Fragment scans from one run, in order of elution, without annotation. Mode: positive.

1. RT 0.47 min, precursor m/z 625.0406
393.971 <0.023>,
455.988 <0.024>,
475.992 <0.026>,
477.990 <0.046>,
540.007 <0.119>,
558.016 <0.034>,
622.029 <1.000>,
623.031 <0.187>

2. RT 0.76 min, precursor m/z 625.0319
393.971 <0.027>,
455.988 <0.027>,
475.994 <0.028>,
477.990 <0.046>,
540.007 <0.121>,
558.016 <0.041>,
622.029 <1.000>,
623.032 <0.180>

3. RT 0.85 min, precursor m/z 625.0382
393.971 <0.030>,
455.987 <0.025>,
475.995 <0.025>,
477.990 <0.049>,
540.007 <0.119>,
558.018 <0.039>,
622.029 <1.000>,
623.031 <0.184>

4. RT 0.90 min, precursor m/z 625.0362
393.971 <0.026>,
455.987 <0.024>,
475.995 <0.025>,
477.990 <0.045>,
540.006 <0.124>,
558.016 <0.041>,
622.029 <1.000>,
623.032 <0.187>

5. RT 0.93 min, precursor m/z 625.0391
393.971 <0.023>,
455.989 <0.023>,
475.993 <0.025>,
477.990 <0.043>,
540.006 <0.114>,
558.016 <0.035>,
622.029 <1.000>,
623.032 <0.176>

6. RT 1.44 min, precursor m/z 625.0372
393.971 <0.029>,
455.988 <0.023>,
475.995 <0.028>,
477.990 <0.047>,
540.007 <0.116>,
558.017 <0.040>,
622.029 <1.000>,
623.033 <0.179>

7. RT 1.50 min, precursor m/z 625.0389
393.971 <0.021>,
455.987 <0.020>,
475.994 <0.026>,
477.989 <0.043>,
540.006 <0.120>,
558.018 <0.038>,
622.029 <1.000>,
623.032 <0.183>

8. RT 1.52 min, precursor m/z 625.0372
393.970 <0.028>,
455.989 <0.022>,
475.994 <0.027>,
477.988 <0.050>,
540.006 <0.113>,
558.017 <0.039>,
622.028 <1.000>,
623.031 <0.171>

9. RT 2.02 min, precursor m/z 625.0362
393.971 <0.026>,
455.988 <0.025>,
475.993 <0.027>,
477.989 <0.048>,
540.007 <0.127>,
558.017 <0.037>,
622.029 <1.000>,
623.032 <0.190>

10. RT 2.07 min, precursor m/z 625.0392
393.972 <0.027>,
455.988 <0.026>,
475.995 <0.029>,
477.990 <0.049>,
540.006 <0.126>,
558.017 <0.039>,
622.029 <1.000>,
623.031 <0.183>

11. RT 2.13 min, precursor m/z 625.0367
393.971 <0.031>,
413.976 <0.020>,
455.987 <0.024>,
475.994 <0.027>,
477.991 <0.046>,
540.007 <0.116>,
558.016 <0.039>,
622.029 <1.000>,
623.032 <0.181>

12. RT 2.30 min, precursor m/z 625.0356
393.972 <0.026>,
455.987 <0.026>,
475.994 <0.024>,
477.990 <0.041>,
540.006 <0.116>,
558.017 <0.037>,
622.028 <1.000>,
623.031 <0.182>

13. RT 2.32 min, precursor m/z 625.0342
393.969 <0.028>,
455.989 <0.025>,
475.993 <0.029>,
477.990 <0.046>,
540.006 <0.119>,
558.016 <0.037>,
622.029 <1.000>,
623.031 <0.189>

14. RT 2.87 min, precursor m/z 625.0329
393.971 <0.028>,
455.987 <0.024>,
475.994 <0.029>,
477.990 <0.048>,
540.006 <0.123>,
558.018 <0.035>,
622.029 <1.000>,
623.031 <0.191>

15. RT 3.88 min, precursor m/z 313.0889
92.050 <0.116>,
108.045 <0.319>,
109.048 <0.021>,
127.049 <0.031>,
141.054 <0.030>,
154.062 <0.085>,
155.068 <0.058>,
156.011 <0.323>,
156.077 <1.000>,
157.013 <0.024>,
157.079 <0.068>,
158.006 <0.021>,
173.059 <0.094>,
218.022 <0.099>,
230.080 <0.039>,
245.103 <0.126>,
311.080 <0.198>

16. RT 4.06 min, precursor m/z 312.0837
65.042 <0.046>,
92.051 <0.185>,
93.056 <0.045>,
108.044 <0.489>,
141.056 <0.056>,
154.061 <0.149>,
155.068 <0.102>,
156.012 <0.526>,
156.077 <1.000>,
157.077 <0.095>,
173.059 <0.067>,
218.022 <0.263>,
230.077 <0.064>,
245.104 <0.139>,
246.108 <0.077>

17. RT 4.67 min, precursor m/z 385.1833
165.069 <0.121>,
166.078 <0.276>,
201.047 <1.000>,
202.049 <0.025>

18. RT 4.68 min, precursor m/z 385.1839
80.948 <0.035>,
165.070 <0.138>,
166.077 <0.301>,
177.013 <0.021>,
183.078 <0.042>,
187.110 <0.029>,
201.047 <1.000>,
237.107 <0.034>

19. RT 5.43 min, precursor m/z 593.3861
123.080 <0.055>,
156.932 <0.047>,
281.108 <0.048>,
331.159 <0.044>,
593.388 <1.000>

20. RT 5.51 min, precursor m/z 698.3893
102.092 <0.287>,
103.093 <0.090>,
111.046 <0.052>,
123.045 <0.062>,
327.140 <0.058>,
398.177 <0.054>,
398.242 <1.000>,
399.242 <0.344>,
400.246 <0.065>,
437.191 <0.077>,
438.189 <0.052>,
695.404 <0.115>,
696.428 <0.069>,
698.381 <0.195>

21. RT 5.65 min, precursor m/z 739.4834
339.183 <0.042>,
398.243 <0.110>,
739.484 <1.000>

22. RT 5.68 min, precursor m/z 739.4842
398.241 <0.076>,
437.197 <0.123>,
438.200 <0.058>,
739.485 <1.000>

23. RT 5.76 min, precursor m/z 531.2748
91.054 <0.023>,
107.086 <0.021>,
119.086 <1.000>,
120.089 <0.117>,
133.065 <0.156>,
135.080 <0.047>,
263.128 <0.086>

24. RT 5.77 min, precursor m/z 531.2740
91.056 <0.022>,
111.044 <0.023>,
118.087 <0.023>,
119.086 <1.000>,
120.089 <0.104>,
133.065 <0.123>,
135.080 <0.068>,
263.129 <0.064>,
437.194 <0.050>

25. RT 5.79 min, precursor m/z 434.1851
85.029 <0.040>,
91.056 <0.031>,
97.064 <0.026>,
107.086 <0.227>,
111.044 <0.086>,
119.086 <1.000>,
120.090 <0.050>,
129.054 <0.075>,
131.014 <0.033>,
133.102 <0.034>,
135.081 <0.618>,
136.085 <0.114>,
140.020 <0.024>,
143.005 <0.034>,
144.026 <0.052>,
147.065 <0.045>,
153.031 <0.041>,
161.100 <0.036>,
166.042 <0.032>,
175.045 <0.051>,
185.014 <0.062>,
203.021 <0.077>,
211.065 <0.031>,
221.030 <0.025>,
233.075 <0.032>,
257.034 <0.027>,
303.121 <0.199>,
391.104 <0.033>

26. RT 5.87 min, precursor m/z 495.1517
181.083 <0.054>,
279.121 <0.064>,
437.196 <1.000>,
438.198 <0.227>,
453.159 <0.047>

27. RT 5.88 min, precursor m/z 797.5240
181.089 <0.027>,
255.121 <0.040>,
381.191 <0.030>,
383.170 <0.036>,
383.212 <0.028>,
385.184 <0.046>,
437.195 <0.803>,
438.197 <0.231>,
439.203 <0.058>,
794.438 <0.094>,
797.520 <1.000>

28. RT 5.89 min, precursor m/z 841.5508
123.042 <0.034>,
223.091 <0.032>,
425.214 <0.033>,
437.194 <0.432>,
438.202 <0.065>,
838.457 <0.104>,
841.550 <1.000>

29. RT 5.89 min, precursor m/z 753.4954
121.061 <0.027>,
437.193 <0.598>,
438.193 <0.150>,
453.168 <0.042>,
750.415 <0.057>,
753.499 <1.000>

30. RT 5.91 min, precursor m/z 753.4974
325.162 <0.016>,
341.164 <0.025>,
437.192 <0.297>,
438.199 <0.063>,
751.392 <0.022>,
753.499 <1.000>

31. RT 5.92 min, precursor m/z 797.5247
209.077 <0.019>,
383.262 <0.020>,
385.188 <0.020>,
437.193 <0.320>,
438.201 <0.135>,
794.437 <0.030>,
797.522 <1.000>

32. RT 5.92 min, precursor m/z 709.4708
295.161 <0.015>,
437.200 <0.156>,
438.196 <0.031>,
706.384 <0.017>,
709.471 <1.000>

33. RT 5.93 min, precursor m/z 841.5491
119.087 <0.036>,
425.211 <0.068>,
437.194 <0.203>,
438.196 <0.078>,
838.477 <0.044>,
841.549 <1.000>

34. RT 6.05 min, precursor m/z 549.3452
89.057 <0.029>,
123.042 <0.029>,
137.056 <0.041>,
293.128 <0.031>,
546.815 <0.034>,
549.343 <1.000>

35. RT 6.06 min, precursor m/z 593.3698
101.060 <0.044>,
193.087 <0.046>,
591.366 <0.063>,
593.369 <1.000>

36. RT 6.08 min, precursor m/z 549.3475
101.951 <0.056>,
123.046 <0.040>,
133.088 <0.035>,
361.049 <0.041>,
547.335 <0.083>,
549.344 <1.000>

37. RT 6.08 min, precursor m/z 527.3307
89.059 <0.040>,
137.058 <0.047>,
145.121 <0.032>,
197.077 <0.034>,
524.322 <0.088>,
525.310 <0.031>,
527.330 <1.000>

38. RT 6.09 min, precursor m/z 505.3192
89.061 <0.044>,
145.125 <0.056>,
505.316 <1.000>

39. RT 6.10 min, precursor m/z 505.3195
89.061 <0.077>,
123.081 <0.039>,
502.805 <0.040>,
505.316 <1.000>

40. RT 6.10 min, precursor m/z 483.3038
89.060 <0.087>,
121.104 <0.056>,
235.092 <0.045>,
237.114 <0.054>,
293.139 <0.071>,
480.793 <0.048>,
481.196 <0.054>,
481.284 <0.082>,
483.304 <1.000>

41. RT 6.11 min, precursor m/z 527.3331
89.060 <0.041>,
103.077 <0.034>,
211.076 <0.038>,
237.115 <0.032>,
429.098 <0.030>,
524.320 <0.051>,
527.329 <1.000>

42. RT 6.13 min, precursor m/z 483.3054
89.060 <0.073>,
121.063 <0.043>,
223.100 <0.049>,
237.111 <0.096>,
279.117 <0.043>,
279.159 <0.043>,
309.125 <0.049>,
483.302 <1.000>

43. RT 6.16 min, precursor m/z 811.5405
123.042 <0.014>,
308.798 <0.017>,
811.540 <1.000>

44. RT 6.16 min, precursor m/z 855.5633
855.443 <0.031>,
855.566 <1.000>

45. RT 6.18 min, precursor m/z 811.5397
443.225 <0.012>,
811.537 <1.000>

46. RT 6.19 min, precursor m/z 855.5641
182.092 <0.018>,
855.568 <1.000>

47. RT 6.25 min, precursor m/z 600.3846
89.062 <0.026>,
101.098 <0.020>,
133.086 <0.022>,
145.119 <0.025>,
147.103 <0.022>,
237.107 <0.025>,
597.357 <0.020>,
597.874 <0.028>,
600.376 <1.000>

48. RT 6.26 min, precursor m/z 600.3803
87.045 <0.023>,
89.060 <0.051>,
102.064 <0.020>,
115.077 <0.025>,
123.043 <0.022>,
133.086 <0.050>,
147.100 <0.023>,
159.141 <0.018>,
203.168 <0.019>,
209.078 <0.021>,
233.109 <0.020>,
373.187 <0.024>,
597.378 <0.021>,
600.377 <1.000>

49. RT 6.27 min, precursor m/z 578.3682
89.061 <0.067>,
101.097 <0.030>,
103.075 <0.020>,
133.087 <0.058>,
145.124 <0.023>,
177.112 <0.032>,
203.164 <0.019>,
293.141 <0.024>,
575.356 <0.023>,
578.363 <1.000>

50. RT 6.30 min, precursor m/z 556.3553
89.060 <0.070>,
123.043 <0.023>,
133.085 <0.068>,
177.091 <0.023>,
177.116 <0.022>,
181.086 <0.015>,
197.074 <0.017>,
291.201 <0.014>,
311.150 <0.016>,
553.334 <0.028>,
554.348 <0.020>,
556.351 <1.000>

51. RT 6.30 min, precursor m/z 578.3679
89.061 <0.033>,
133.088 <0.024>,
149.018 <0.016>,
203.163 <0.017>,
253.143 <0.018>,
257.060 <0.017>,
576.347 <0.017>,
578.366 <1.000>

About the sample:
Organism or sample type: Diceros bicornis
Instrument: maXis
Preparation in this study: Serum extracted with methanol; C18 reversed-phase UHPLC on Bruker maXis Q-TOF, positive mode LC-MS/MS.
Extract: methanol
Treatment: undigested
Material: serum
Data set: SD Zoo - Rhino serum - 2020
